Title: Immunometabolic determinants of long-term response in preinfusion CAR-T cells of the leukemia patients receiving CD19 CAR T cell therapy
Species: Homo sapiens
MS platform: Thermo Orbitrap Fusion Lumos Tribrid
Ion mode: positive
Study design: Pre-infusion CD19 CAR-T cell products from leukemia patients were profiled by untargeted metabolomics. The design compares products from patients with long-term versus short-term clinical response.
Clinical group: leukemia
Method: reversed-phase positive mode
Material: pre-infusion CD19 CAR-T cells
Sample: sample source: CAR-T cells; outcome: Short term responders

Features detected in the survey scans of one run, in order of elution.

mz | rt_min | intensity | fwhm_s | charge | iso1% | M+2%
171.1127 | 1.94 | 3.1e5 | 145 | - | - | -
155.1431 | 1.94 | 2.8e5 | 32 | - | - | -
169.1586 | 1.94 | 1.9e5 | 89 | - | - | -
168.0768 | 1.94 | 1.8e5 | 13 | - | - | -
178.0724 | 1.94 | 1.7e5 | 86 | - | - | -
138.0661 | 1.95 | 2.2e5 | 9 | - | - | -
178.2841 | 1.98 | 4.6e5 | 7 | - | - | -
332.1198 | 1.98 | 1.7e5 | 16 | - | - | -
113.0345 | 2.00 | 1.0e6 | 5 | - | - | -
159.0277 | 2.01 | 7.6e5 | 2 | - | - | -
158.9613 | 2.01 | 5.6e5 | 2 | - | - | -
135.9453 | 2.01 | 4.3e5 | 2 | - | - | -
355.0441 | 2.02 | 1.6e5 | 7 | - | - | -
127.0866 | 2.05 | 1.2e6 | 5 | - | - | -
123.1168 | 2.06 | 5.3e5 | 9 | - | - | -
355.0959 | 2.06 | 1.8e5 | 73 | - | - | -
303.9578 | 2.06 | 1.6e5 | 7 | - | - | -
462.1467 | 2.07 | 4.0e5 | 98 | - | - | -
181.1588 | 2.07 | 3.9e5 | 148 | - | - | -
202.0887 | 2.07 | 2.1e5 | 34 | - | - | -
286.0096 | 2.07 | 2.0e5 | 44 | - | - | -
161.1324 | 2.07 | 1.5e5 | 56 | - | - | -
113.1073 | 2.08 | 1.1e6 | 12 | - | - | -
179.0489 | 2.08 | 1.0e6 | 5 | - | - | -
446.0231 | 2.08 | 7.9e5 | 5 | - | - | -
295.9765 | 2.08 | 7.5e5 | 5 | - | - | -
241.0235 | 2.08 | 6.8e5 | 7 | - | - | -
131.0308 | 2.08 | 6.0e5 | 5 | - | - | -
141.0151 | 2.08 | 5.4e5 | 5 | - | - | -
151.0540 | 2.08 | 4.4e5 | 5 | - | - | -
447.0302 | 2.08 | 4.0e5 | 7 | - | - | -
160.0319 | 2.08 | 4.0e5 | 5 | - | - | -
415.0936 | 2.08 | 3.9e5 | 4 | - | - | -
158.0028 | 2.08 | 3.1e5 | 8 | - | - | -
296.9842 | 2.08 | 3.0e5 | 6 | - | - | -
267.0230 | 2.08 | 2.8e5 | 3 | - | - | -
281.0120 | 2.08 | 2.4e5 | 7 | - | - | -
130.0245 | 2.08 | 2.4e5 | 4 | - | - | -
218.0351 | 2.08 | 2.2e5 | 7 | - | - | -
402.0329 | 2.08 | 2.2e5 | 6 | - | - | -
